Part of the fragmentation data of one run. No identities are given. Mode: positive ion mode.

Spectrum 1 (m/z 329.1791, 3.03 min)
119.090,52.8; 142.074,61.8; 142.949,55.1; 143.084,53.9; 149.090,64.1; 161.147,61.8; 191.776,56.2; 214.199,53.9; 215.138,52.8; 240.070,62.9; 242.150,66.3; 253.250,64.1; 270.164,58.4; 271.133,62.9; 271.166,62.9; 286.279,71.9; 295.105,57.3; 295.139,56.2; 313.884,52.8; 327.145,97.7; 327.175,100.0; 327.212,59.6

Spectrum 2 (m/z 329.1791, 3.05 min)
98.117,72.8; 111.083,64.2; 113.061,64.2; 156.094,61.7; 173.133,63.0; 185.042,63.0; 194.972,61.7; 216.108,95.0; 216.866,59.2; 217.130,64.2; 230.990,67.9; 233.055,58.0; 251.129,86.4; 260.093,61.7; 261.115,67.9; 269.105,59.2; 270.112,63.0; 284.323,63.0; 287.127,60.5; 289.142,58.0; 311.157,100.0; 327.139,75.3

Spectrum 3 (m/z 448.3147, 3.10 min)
155.066,8.3; 159.087,6.9; 163.078,7.3; 168.942,7.7; 197.000,7.5; 212.132,7.2; 222.984,6.9; 235.130,100.0; 236.135,41.3; 237.153,16.1; 242.119,7.5; 251.117,7.0; 279.061,8.0; 311.041,8.4; 378.210,8.0; 385.193,7.2; 390.221,7.5; 429.235,10.5; 445.162,8.6; 446.109,7.0; 446.211,10.6; 446.249,8.1

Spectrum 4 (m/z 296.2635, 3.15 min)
96.020,6.5; 122.855,7.6; 123.115,8.5; 140.881,7.6; 140.997,7.2; 142.085,18.8; 145.098,6.9; 149.124,8.5; 158.120,9.2; 163.147,6.9; 166.127,7.0; 167.107,8.2; 195.169,6.6; 217.124,7.0; 223.169,9.2; 225.180,6.9; 255.256,6.6; 257.075,7.6; 259.137,7.3; 276.097,9.8; 294.281,8.0; 296.259,100.0

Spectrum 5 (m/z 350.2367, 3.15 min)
64.082,43.2; 109.105,35.6; 115.897,40.2; 121.066,36.4; 136.901,36.4; 145.093,37.1; 152.107,36.4; 155.024,38.7; 172.084,42.4; 182.095,37.9; 199.199,43.2; 216.995,37.1; 232.111,40.2; 235.129,100.0; 236.132,55.3; 273.156,37.9; 275.869,37.1; 277.071,44.0; 278.763,35.6; 298.190,37.9; 334.103,41.7; 336.688,35.6

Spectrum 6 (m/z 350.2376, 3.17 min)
129.050,27.9; 133.064,31.5; 162.144,26.1; 172.126,41.2; 209.993,33.3; 215.117,32.1; 216.082,38.8; 232.123,27.9; 235.089,30.9; 235.132,100.0; 237.159,26.1; 241.126,29.1; 249.106,26.7; 253.067,31.5; 275.116,29.1; 275.163,28.5; 277.144,31.5; 294.148,32.7; 321.157,41.2; 339.139,27.3; 348.180,31.5; 348.213,44.8

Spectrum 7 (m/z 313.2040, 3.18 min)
63.899,7.7; 96.087,8.6; 99.055,6.5; 124.968,8.0; 133.097,11.5; 161.134,11.5; 176.094,6.7; 183.076,8.7; 200.124,8.0; 205.955,6.8; 231.123,6.7; 234.058,8.1; 235.089,7.0; 235.131,100.0; 236.134,29.4; 237.153,10.0; 251.164,6.8; 253.136,12.6; 254.062,7.6; 265.049,7.0; 272.127,14.5; 294.242,8.6

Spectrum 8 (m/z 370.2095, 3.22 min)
98.976,10.4; 105.073,11.0; 136.113,11.8; 136.975,8.9; 157.088,9.3; 183.117,8.3; 187.032,9.5; 193.082,8.9; 205.102,10.4; 221.045,9.1; 235.132,8.2; 245.734,8.7; 265.082,9.7; 295.163,11.0; 304.110,10.2; 305.131,15.9; 306.198,9.1; 332.172,8.9; 352.182,9.7; 353.211,9.5; 368.202,14.8; 370.204,100.0

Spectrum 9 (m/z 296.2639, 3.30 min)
99.081,12.3; 103.079,11.8; 105.068,15.6; 106.072,13.4; 107.049,12.1; 121.009,12.6; 121.063,17.0; 128.046,13.2; 130.090,13.4; 139.022,50.1; 140.921,46.9; 142.086,100.0; 145.099,12.6; 147.090,14.5; 147.112,12.1; 179.001,17.8; 191.159,14.0; 223.165,12.6; 237.147,15.1; 254.246,12.1; 255.794,15.6; 276.975,15.1

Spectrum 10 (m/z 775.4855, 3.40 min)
170.979,56.8; 202.822,50.6; 214.143,53.1; 227.015,51.9; 235.131,49.4; 235.208,48.2; 307.112,51.9; 319.078,49.4; 330.168,48.2; 352.249,95.0; 378.165,53.1; 386.172,48.2; 388.224,93.8; 501.312,100.0; 518.432,53.1; 523.328,51.9; 555.346,61.7; 670.398,75.3; 686.352,53.1; 719.374,66.7; 738.140,51.9; 757.614,50.6

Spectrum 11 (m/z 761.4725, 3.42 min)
174.066,54.3; 200.107,46.8; 229.082,56.4; 281.174,45.7; 305.197,47.9; 321.189,47.9; 328.879,67.0; 388.217,100.0; 413.263,47.9; 445.924,47.9; 449.137,55.3; 463.266,53.2; 504.327,66.0; 505.382,57.5; 515.906,57.5; 555.317,47.9; 575.175,48.9; 613.683,60.6; 626.962,54.3; 648.122,46.8; 655.367,54.3; 718.701,48.9

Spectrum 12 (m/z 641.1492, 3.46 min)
183.825,7.4; 236.033,8.5; 237.042,7.4; 240.031,34.7; 335.080,12.1; 336.087,9.9; 345.178,10.1; 366.059,10.3; 367.035,7.9; 368.041,7.0; 388.123,14.1; 390.133,61.3; 391.139,8.5; 393.224,11.2; 394.145,9.5; 424.096,100.0; 425.094,27.9; 426.094,46.6; 428.091,14.1; 430.086,8.9; 583.102,14.5; 607.148,7.9

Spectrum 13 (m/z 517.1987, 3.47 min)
269.091,100.0; 270.093,11.5; 271.088,22.5; 272.089,4.1

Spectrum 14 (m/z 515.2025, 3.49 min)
269.092,100.0; 270.096,15.2; 271.090,24.7; 272.091,2.7

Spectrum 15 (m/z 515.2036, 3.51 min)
119.033,3.1; 175.010,4.2; 176.993,3.3; 188.095,3.4; 193.779,4.3; 194.148,3.1; 205.861,4.2; 240.894,3.6; 246.749,3.2; 253.060,3.5; 267.098,3.3; 269.092,100.0; 270.014,3.5; 270.094,25.0; 271.093,34.5; 272.095,7.4; 287.112,3.1; 309.923,3.2; 335.192,3.8; 345.110,3.1; 381.664,3.7; 407.712,3.1

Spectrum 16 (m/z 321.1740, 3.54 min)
93.075,59.5; 117.074,55.7; 146.097,83.5; 148.933,58.2; 149.134,65.8; 158.102,53.2; 161.097,65.8; 171.115,54.4; 171.143,58.2; 182.108,65.8; 188.119,59.5; 215.147,64.6; 220.957,64.6; 226.173,54.4; 229.071,63.3; 232.162,64.6; 235.095,55.7; 265.883,54.4; 289.169,62.0; 291.091,55.7; 319.194,100.0; 319.227,54.4

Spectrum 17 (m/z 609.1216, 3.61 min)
162.119,11.2; 190.779,9.6; 217.935,10.3; 222.022,38.0; 223.023,13.5; 238.026,10.5; 305.190,10.1; 321.064,14.8; 336.249,10.7; 337.258,16.9; 340.045,9.7; 352.041,14.6; 353.045,9.2; 366.088,12.9; 374.099,9.4; 376.118,37.3; 392.158,19.8; 393.149,14.2; 410.082,100.0; 411.087,26.0; 412.080,27.1; 413.085,16.5

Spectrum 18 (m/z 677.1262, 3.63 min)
236.040,4.8; 237.043,5.4; 240.031,11.0; 335.079,5.6; 336.099,5.6; 366.054,3.4; 390.135,4.3; 424.097,100.0; 425.100,19.3; 426.095,33.9; 427.098,7.2; 428.093,12.3; 430.088,5.6; 553.085,8.0; 555.077,6.2; 583.096,10.5; 584.106,3.6; 585.099,3.7; 641.138,21.3; 642.139,5.6; 643.133,14.7; 644.125,5.3

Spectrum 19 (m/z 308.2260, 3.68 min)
109.103,39.2; 111.045,41.2; 132.059,35.1; 133.104,48.6; 142.094,35.1; 151.078,33.1; 156.099,37.2; 163.078,35.1; 223.026,33.1; 225.094,37.2; 235.177,43.2; 236.899,33.8; 237.152,100.0; 251.114,33.1; 252.317,33.8; 275.041,36.5; 275.201,74.4; 290.191,34.5; 290.216,39.2; 291.196,42.6; 295.262,33.8; 306.185,46.6

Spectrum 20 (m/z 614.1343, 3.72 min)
151.979,10.7; 213.049,7.2; 222.021,21.9; 308.223,13.0; 332.136,10.7; 332.222,13.2; 333.226,9.3; 337.273,6.5; 368.087,8.3; 371.227,6.5; 376.119,28.1; 377.125,12.6; 378.117,10.5; 410.081,12.5; 412.078,29.4; 413.082,9.4; 414.073,7.6; 514.611,6.6; 577.183,7.0; 610.103,8.8; 611.117,100.0; 612.118,60.2

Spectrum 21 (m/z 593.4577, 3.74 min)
107.028,4.6; 158.969,4.0; 182.027,10.9; 183.031,6.3; 184.017,5.3; 185.037,4.5; 200.040,9.9; 201.043,4.1; 259.163,4.0; 270.917,4.0; 286.310,4.3; 290.226,4.4; 305.792,5.1; 308.222,100.0; 309.225,17.3; 311.221,4.5; 391.104,4.2; 392.118,4.7; 433.783,4.3; 472.259,5.1; 509.265,4.3; 590.149,6.2

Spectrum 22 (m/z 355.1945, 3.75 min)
119.083,47.9; 124.127,47.9; 133.108,45.8; 142.155,47.9; 147.015,53.2; 150.948,54.3; 155.094,46.8; 163.111,57.5; 200.990,44.7; 217.031,47.9; 218.991,50.0; 234.007,44.7; 239.038,50.0; 241.173,44.7; 273.103,52.1; 289.112,45.8; 294.243,100.0; 295.161,54.3; 332.324,50.0; 335.174,47.9; 352.242,50.0; 353.310,52.1

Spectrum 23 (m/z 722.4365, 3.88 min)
163.032,3.4; 180.228,3.0; 198.834,3.6; 220.933,5.5; 255.122,7.8; 273.143,7.2; 308.096,3.3; 330.205,3.4; 331.207,3.1; 337.938,3.4; 339.146,3.1; 349.226,3.6; 370.996,3.2; 372.812,3.3; 385.089,3.1; 423.720,3.1; 437.193,100.0; 438.198,30.0; 439.200,10.1; 469.227,3.1; 508.394,3.3; 609.097,3.1

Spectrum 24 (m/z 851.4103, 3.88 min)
226.955,6.1; 265.173,6.7; 273.145,11.8; 308.215,12.0; 353.123,7.7; 355.189,9.4; 387.745,6.0; 411.272,6.4; 421.257,7.0; 433.083,7.3; 436.789,6.2; 437.104,6.8; 437.196,100.0; 438.046,7.0; 438.193,54.7; 439.203,6.1; 473.245,6.4; 551.310,6.2; 566.327,6.0; 591.204,6.1; 625.249,6.8; 646.108,7.3

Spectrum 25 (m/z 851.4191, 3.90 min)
306.171,4.4; 309.740,4.3; 311.104,3.8; 312.158,4.5; 339.362,3.6; 345.202,3.9; 384.108,3.9; 420.432,3.7; 436.027,5.0; 437.130,3.7; 437.192,100.0; 438.196,25.0; 439.201,10.8; 524.297,3.8; 595.008,4.1; 635.968,3.8; 638.249,4.6; 649.125,4.1; 742.563,4.0; 775.426,3.8; 808.983,3.9; 823.157,4.3

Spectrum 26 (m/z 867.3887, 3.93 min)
85.870,3.2; 151.077,3.4; 156.990,5.2; 265.909,3.2; 270.976,3.2; 273.144,5.8; 310.220,3.1; 315.112,3.8; 331.134,3.8; 397.862,3.3; 410.857,3.5; 437.198,4.7; 440.787,3.1; 449.242,3.6; 453.168,100.0; 454.170,20.3; 455.168,11.0; 456.178,3.9; 502.246,3.3; 561.223,3.1; 646.978,3.2; 797.208,3.8

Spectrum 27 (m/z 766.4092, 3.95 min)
212.272,3.9; 215.935,4.1; 233.064,3.6; 243.130,3.6; 255.164,3.6; 265.867,3.9; 274.164,3.5; 274.199,4.0; 287.152,3.9; 289.200,4.0; 335.107,11.0; 352.191,56.6; 352.249,6.5; 353.189,14.5; 354.183,5.0; 355.188,12.0; 356.204,5.6; 381.917,3.7; 437.193,100.0; 438.201,20.1; 439.191,8.3; 551.308,3.7

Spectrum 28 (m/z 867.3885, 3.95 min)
150.191,2.3; 239.165,2.9; 255.046,2.6; 273.131,3.9; 273.151,3.2; 282.741,2.4; 293.084,2.4; 296.238,3.3; 339.223,2.4; 355.182,2.7; 429.285,2.8; 437.194,3.7; 438.202,2.9; 452.122,2.6; 453.168,100.0; 454.111,2.9; 454.167,35.4; 455.163,11.7; 456.171,3.1; 456.217,2.6; 548.245,3.1; 645.370,2.6

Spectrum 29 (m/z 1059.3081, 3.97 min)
273.141,4.1; 406.969,2.0; 489.157,2.6; 597.565,2.6; 609.110,32.9; 610.111,19.7; 611.109,14.0; 612.111,8.2; 613.079,3.5; 613.113,2.1; 645.087,100.0; 646.087,37.2; 646.167,2.4; 647.084,62.1; 647.354,2.7; 648.084,21.5; 649.088,17.0; 650.083,3.1; 771.414,2.3

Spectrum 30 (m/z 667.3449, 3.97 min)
217.036,3.4; 256.925,3.7; 273.147,7.4; 303.125,4.6; 321.125,4.0; 334.224,5.5; 337.174,5.6; 338.159,3.6; 352.191,4.3; 357.195,3.5; 380.242,4.4; 385.172,4.3; 400.264,3.9; 405.240,3.4; 436.822,4.4; 437.193,100.0; 438.194,32.1; 438.271,3.8; 439.188,7.6; 457.202,5.7; 554.246,10.1; 555.243,7.2

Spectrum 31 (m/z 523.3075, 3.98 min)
183.987,4.9; 193.137,5.5; 201.102,4.4; 216.945,4.4; 239.162,100.0; 240.166,27.6; 252.164,4.5; 258.177,4.6; 273.145,26.0; 274.146,11.8; 285.108,5.0; 292.679,5.4; 303.915,5.7; 305.132,7.0; 306.220,4.4; 307.115,4.5; 307.149,12.3; 308.150,5.6; 308.220,46.7; 309.136,19.2; 323.130,4.9; 406.250,4.4

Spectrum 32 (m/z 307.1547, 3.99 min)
95.081,16.6; 113.090,14.4; 135.049,18.3; 135.079,17.2; 145.095,15.5; 151.077,16.6; 159.019,16.9; 162.129,16.6; 173.135,16.6; 177.037,14.1; 181.083,17.2; 200.107,15.5; 218.925,22.2; 236.179,17.2; 239.163,100.0; 245.160,14.8; 245.189,15.1; 261.127,16.2; 264.900,17.6; 290.205,19.7; 291.199,51.1; 305.175,16.9

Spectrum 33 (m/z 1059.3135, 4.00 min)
273.141,8.8; 398.168,6.2; 401.156,7.0; 449.233,6.6; 469.985,6.2; 484.945,6.2; 568.725,8.0; 592.544,6.3; 609.109,71.6; 610.114,39.4; 611.103,31.7; 612.109,15.0; 614.244,6.4; 628.517,6.8; 645.083,100.0; 646.089,44.7; 647.081,84.7; 648.086,53.1; 649.079,29.1; 650.120,9.7; 813.598,7.7; 959.720,7.0

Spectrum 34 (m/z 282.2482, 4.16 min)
91.055,9.8; 133.097,11.3; 153.911,8.3; 165.166,7.9; 167.065,8.3; 168.070,7.0; 182.154,10.3; 183.168,7.3; 184.123,7.7; 184.144,9.6; 189.986,6.8; 193.048,7.9; 234.108,10.5; 239.163,100.0; 240.165,12.8; 240.960,6.6; 241.167,6.6; 256.077,8.5; 262.148,9.0; 264.236,14.3; 265.237,7.1; 280.268,6.8

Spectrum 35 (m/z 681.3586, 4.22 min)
182.092,24.6; 307.124,24.2; 331.094,23.3; 334.176,26.0; 361.167,30.7; 380.239,60.0; 381.243,41.9; 384.180,36.3; 470.305,24.2; 486.265,26.0; 497.245,23.7; 498.258,72.5; 499.253,33.0; 500.269,25.6; 508.218,28.4; 508.251,40.5; 527.253,34.4; 527.868,23.7; 567.273,100.0; 568.295,33.5; 594.315,34.9; 638.302,25.6

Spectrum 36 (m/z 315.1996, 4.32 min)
105.044,5.9; 109.101,5.3; 117.885,6.5; 120.021,6.2; 148.120,6.4; 158.831,5.9; 163.114,5.9; 171.112,5.5; 176.906,6.5; 204.048,5.5; 230.135,6.4; 231.156,6.0; 236.106,7.6; 239.162,100.0; 240.167,14.6; 280.123,6.2; 284.699,5.5; 289.101,5.4; 297.180,9.7; 299.163,5.5; 307.150,5.8; 313.255,7.4

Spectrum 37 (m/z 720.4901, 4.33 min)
100.924,7.5; 243.099,6.5; 256.201,6.2; 304.231,8.1; 318.200,6.2; 319.219,6.6; 321.260,6.3; 322.236,100.0; 323.241,17.9; 324.244,10.5; 377.166,6.6; 396.993,6.6; 419.172,7.6; 421.232,16.9; 422.233,13.3; 424.268,6.3; 426.160,6.5; 503.102,6.8; 624.731,6.6; 701.402,6.6; 717.432,6.5; 718.354,6.8

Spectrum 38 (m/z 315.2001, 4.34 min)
101.002,7.1; 130.122,8.4; 131.089,9.1; 142.174,8.6; 145.024,7.6; 146.107,6.9; 151.107,8.1; 183.087,10.3; 187.099,8.4; 201.088,7.9; 213.119,9.1; 213.989,9.3; 224.121,9.0; 239.162,100.0; 240.164,11.0; 255.125,8.6; 261.056,7.8; 267.189,8.6; 278.248,6.9; 299.191,7.8; 313.174,7.1; 313.262,7.1

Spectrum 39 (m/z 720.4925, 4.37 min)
85.866,3.8; 192.026,4.1; 219.780,4.0; 226.948,4.1; 272.790,4.0; 298.337,3.9; 300.711,4.0; 320.235,4.1; 322.235,100.0; 323.237,31.6; 324.240,4.4; 326.914,6.0; 327.137,4.1; 354.182,3.8; 388.278,4.1; 394.256,4.1; 402.660,4.2; 409.248,4.1; 415.134,4.1; 421.238,24.7; 422.238,11.0; 494.440,4.4

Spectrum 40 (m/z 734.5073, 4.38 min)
123.113,7.8; 219.247,7.7; 297.918,9.3; 314.204,8.5; 329.171,8.5; 332.189,7.8; 332.228,8.1; 333.867,7.2; 334.234,20.1; 335.230,12.1; 336.249,100.0; 337.254,16.0; 353.165,12.1; 380.214,7.8; 381.259,7.3; 400.973,9.6; 421.239,21.4; 421.440,7.3; 422.231,11.2; 424.264,11.0; 437.194,11.0; 448.795,8.6

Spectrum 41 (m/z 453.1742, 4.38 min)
64.002,5.6; 145.098,6.3; 148.079,5.6; 179.150,5.8; 185.080,6.5; 191.062,6.5; 195.127,6.5; 237.094,8.0; 239.057,6.9; 239.161,100.0; 239.211,7.7; 240.164,12.5; 251.123,5.6; 255.176,6.6; 257.167,5.6; 293.108,6.1; 310.101,6.5; 319.245,6.6; 337.195,6.1; 359.207,5.6; 451.277,7.0; 453.170,5.9

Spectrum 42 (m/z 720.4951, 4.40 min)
246.058,5.4; 295.135,5.8; 304.224,8.0; 305.224,5.8; 318.239,7.1; 320.216,6.6; 321.221,5.7; 322.236,100.0; 323.235,27.3; 347.153,7.2; 353.130,5.7; 394.266,5.3; 409.208,5.4; 411.252,5.8; 421.230,13.7; 422.243,7.7; 423.246,8.6; 466.966,5.5; 471.143,5.4; 682.165,5.4; 683.357,6.0; 718.370,5.4

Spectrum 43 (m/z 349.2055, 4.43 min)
64.078,19.1; 91.059,17.7; 97.069,21.3; 105.068,16.5; 116.988,17.7; 127.071,15.8; 130.160,19.5; 182.810,15.1; 219.177,32.4; 220.185,18.0; 239.160,57.7; 240.185,16.5; 269.827,17.3; 293.217,15.8; 308.016,20.6; 316.070,18.8; 316.346,15.8; 324.953,15.8; 329.110,17.7; 342.667,15.1; 347.206,25.0; 347.253,100.0

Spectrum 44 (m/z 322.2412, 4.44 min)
99.067,36.5; 111.093,40.0; 127.111,43.5; 142.088,42.6; 167.106,39.1; 177.062,47.0; 190.818,38.3; 194.125,38.3; 196.127,40.9; 219.763,45.2; 249.244,59.1; 251.155,40.0; 263.044,39.1; 263.907,40.9; 267.114,39.1; 275.159,49.6; 296.875,43.5; 301.727,39.1; 304.769,44.4; 304.957,38.3; 305.211,100.0; 320.229,48.7

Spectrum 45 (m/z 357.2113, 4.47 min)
95.929,69.9; 96.986,61.6; 100.090,63.0; 103.872,84.9; 108.053,72.6; 135.053,69.9; 152.056,63.0; 166.071,100.0; 173.135,67.1; 179.085,94.5; 192.090,69.9; 201.990,65.8; 222.121,67.1; 244.858,65.8; 251.136,63.0; 274.184,63.0; 288.913,74.0; 291.132,71.2; 317.097,65.8; 318.211,63.0; 325.268,68.5; 349.003,63.0

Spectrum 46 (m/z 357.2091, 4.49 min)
60.001,41.9; 68.940,38.0; 85.013,38.0; 103.052,38.8; 109.090,35.7; 117.066,39.5; 131.084,68.2; 133.090,42.6; 139.060,36.4; 140.053,39.5; 147.114,37.2; 152.054,100.0; 164.045,36.4; 164.859,41.9; 173.133,42.6; 174.923,44.2; 181.094,40.3; 240.851,46.5; 261.870,38.8; 308.722,37.2; 308.886,37.2; 328.205,44.2

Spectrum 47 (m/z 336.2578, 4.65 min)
111.045,15.6; 143.084,19.2; 152.087,14.7; 165.090,26.4; 168.797,13.5; 171.112,14.1; 179.966,16.8; 180.006,14.1; 180.113,15.0; 181.122,20.1; 223.151,14.7; 239.171,18.0; 256.167,27.9; 273.129,13.5; 277.213,25.5; 292.250,15.3; 293.125,14.1; 309.306,14.7; 319.227,100.0; 320.234,28.5; 334.180,24.9; 334.238,34.0

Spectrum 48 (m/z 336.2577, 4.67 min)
109.065,18.3; 112.045,18.3; 123.080,32.1; 124.084,19.9; 135.083,20.2; 137.099,37.0; 151.081,21.4; 159.039,19.1; 161.064,17.9; 162.994,18.7; 167.188,20.6; 175.155,21.4; 194.132,21.8; 222.183,32.5; 256.167,100.0; 257.175,47.7; 269.931,20.2; 291.234,32.8; 300.138,19.1; 315.154,18.7; 319.225,95.5; 320.234,29.8

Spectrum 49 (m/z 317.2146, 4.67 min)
109.115,16.5; 161.091,15.5; 168.010,16.8; 195.225,17.4; 215.143,13.4; 235.125,12.1; 238.150,11.8; 239.160,100.0; 256.168,28.6; 270.167,21.7; 276.071,11.8; 279.228,11.8; 286.228,12.1; 290.870,12.4; 298.262,14.3; 299.097,16.5; 299.198,27.3; 300.204,16.8; 301.215,13.0; 304.679,21.1; 306.997,17.4; 315.168,11.8

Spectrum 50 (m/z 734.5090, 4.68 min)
119.083,6.6; 128.953,7.1; 199.896,7.7; 211.084,6.4; 242.915,6.9; 312.102,7.9; 318.244,7.9; 324.737,6.6; 335.206,6.8; 336.250,100.0; 337.251,27.9; 339.197,8.5; 341.121,8.5; 351.255,7.2; 389.125,6.9; 394.270,7.7; 421.239,13.8; 422.235,12.2; 436.256,6.8; 467.125,7.1; 503.321,8.2; 661.422,6.6

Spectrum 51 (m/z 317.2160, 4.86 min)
76.075,5.5; 93.025,6.0; 105.867,6.7; 142.081,6.5; 171.120,6.1; 187.108,9.8; 200.803,5.7; 233.079,6.7; 239.158,11.0; 247.125,5.7; 258.065,6.3; 258.749,6.7; 279.208,5.5; 281.183,8.0; 286.134,5.7; 287.212,6.5; 299.199,100.0; 300.199,25.8; 301.221,6.3; 305.325,5.6; 307.206,6.3; 315.195,13.2

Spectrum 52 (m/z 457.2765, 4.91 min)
54.068,20.6; 94.069,24.0; 122.064,20.6; 126.090,36.9; 148.110,22.3; 184.139,21.9; 205.068,100.0; 218.122,22.8; 220.091,50.2; 221.105,21.9; 249.172,21.5; 283.984,21.0; 296.264,32.6; 308.262,22.8; 310.894,21.0; 320.210,21.5; 333.230,28.8; 334.216,21.9; 346.221,46.8; 357.159,22.3; 387.374,22.8; 398.219,24.5

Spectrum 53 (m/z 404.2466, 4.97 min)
78.968,8.0; 127.113,6.4; 157.152,6.0; 180.923,6.1; 197.135,6.4; 206.163,6.3; 208.076,8.9; 216.014,7.1; 216.110,7.2; 250.795,6.6; 253.157,8.6; 255.125,6.1; 263.157,6.0; 296.093,7.4; 335.735,7.2; 336.250,100.0; 336.738,8.4; 337.254,39.9; 338.257,13.2; 348.133,8.3; 358.220,6.3; 362.216,6.0

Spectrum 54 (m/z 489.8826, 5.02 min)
142.087,19.9; 182.050,9.4; 184.080,12.3; 200.060,10.2; 238.146,18.5; 247.150,40.3; 252.159,40.0; 256.157,45.5; 261.165,36.3; 270.167,9.1; 294.203,13.7; 315.233,72.2; 315.734,46.2; 316.233,9.7; 324.236,65.5; 324.736,28.7; 333.242,100.0; 333.743,41.9; 334.203,20.6; 334.246,9.1; 352.213,23.5; 353.219,10.2

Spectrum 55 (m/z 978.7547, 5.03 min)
160.070,29.4; 269.146,23.0; 287.165,14.7; 334.209,12.2; 336.243,11.2; 352.213,88.5; 355.185,23.4; 358.234,19.8; 370.225,71.2; 371.230,10.2; 450.320,13.2; 467.311,38.3; 468.314,15.0; 469.312,10.4; 485.326,10.2; 665.473,100.0; 666.376,10.8; 666.479,61.1; 667.481,12.5; 668.453,21.3; 670.411,19.2; 671.483,12.8

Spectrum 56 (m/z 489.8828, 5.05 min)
193.082,7.5; 196.060,8.5; 238.144,22.1; 247.148,20.9; 252.162,43.6; 256.155,22.5; 261.166,18.6; 278.144,7.5; 288.199,7.4; 294.706,8.5; 296.259,12.1; 296.704,7.3; 315.232,66.7; 315.732,44.4; 316.238,11.1; 324.236,48.7; 324.739,39.8; 333.242,100.0; 333.741,35.9; 334.248,10.3; 352.216,10.4; 481.372,8.1

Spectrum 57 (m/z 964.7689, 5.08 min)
296.258,14.9; 336.249,30.6; 339.190,52.1; 340.184,15.2; 435.308,9.6; 451.340,22.6; 452.345,8.8; 453.326,43.7; 471.335,19.3; 647.446,11.5; 648.444,12.2; 649.321,76.5; 649.402,12.9; 649.501,10.4; 650.326,29.1; 650.443,10.8; 650.494,21.7; 651.484,100.0; 652.228,15.2; 652.490,44.1; 653.450,14.0; 654.470,8.9

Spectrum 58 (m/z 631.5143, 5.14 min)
142.083,3.0; 188.018,3.2; 188.100,3.8; 189.095,3.3; 247.152,3.1; 296.260,3.2; 300.107,3.3; 302.263,3.1; 317.203,3.7; 318.236,18.2; 319.251,4.2; 320.249,6.0; 320.281,9.6; 322.272,3.3; 336.250,100.0; 336.695,3.3; 337.252,27.7; 338.257,4.4; 472.292,3.8; 477.836,3.3; 628.331,3.9; 631.512,4.2

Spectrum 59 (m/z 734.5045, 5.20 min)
103.048,4.0; 152.829,3.9; 171.218,3.9; 180.021,3.6; 180.086,3.7; 204.976,3.7; 296.248,3.6; 327.154,5.7; 336.194,4.0; 336.251,100.0; 336.793,3.5; 337.250,27.6; 352.217,3.8; 359.224,5.6; 403.123,3.8; 418.239,6.5; 420.271,5.9; 421.228,19.8; 422.214,5.4; 686.444,4.6; 687.453,4.3; 688.446,4.4

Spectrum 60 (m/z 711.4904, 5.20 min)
154.053,20.0; 255.120,22.1; 287.164,24.6; 305.172,14.8; 334.204,37.8; 336.251,72.2; 352.216,56.7; 353.214,34.9; 370.223,52.8; 371.233,15.0; 395.288,18.0; 396.206,13.7; 397.194,15.5; 398.182,16.4; 398.223,29.2; 399.222,14.8; 402.167,19.1; 467.315,38.0; 665.473,100.0; 666.479,76.1; 667.483,20.0; 709.453,17.3

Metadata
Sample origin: Cyanobacteria
MS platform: maXis
Study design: A collection of cyanobacterial samples (plate 31) analysed by LC-MS/MS on a maXis instrument for GNPS molecular networking. Runs are fractions or extracts of different cyanobacterial strains, with no designed comparison between conditions.
Method: maXis instrument
Project: Cyanobacterial collection Plate31
Tags: cyanobacteria
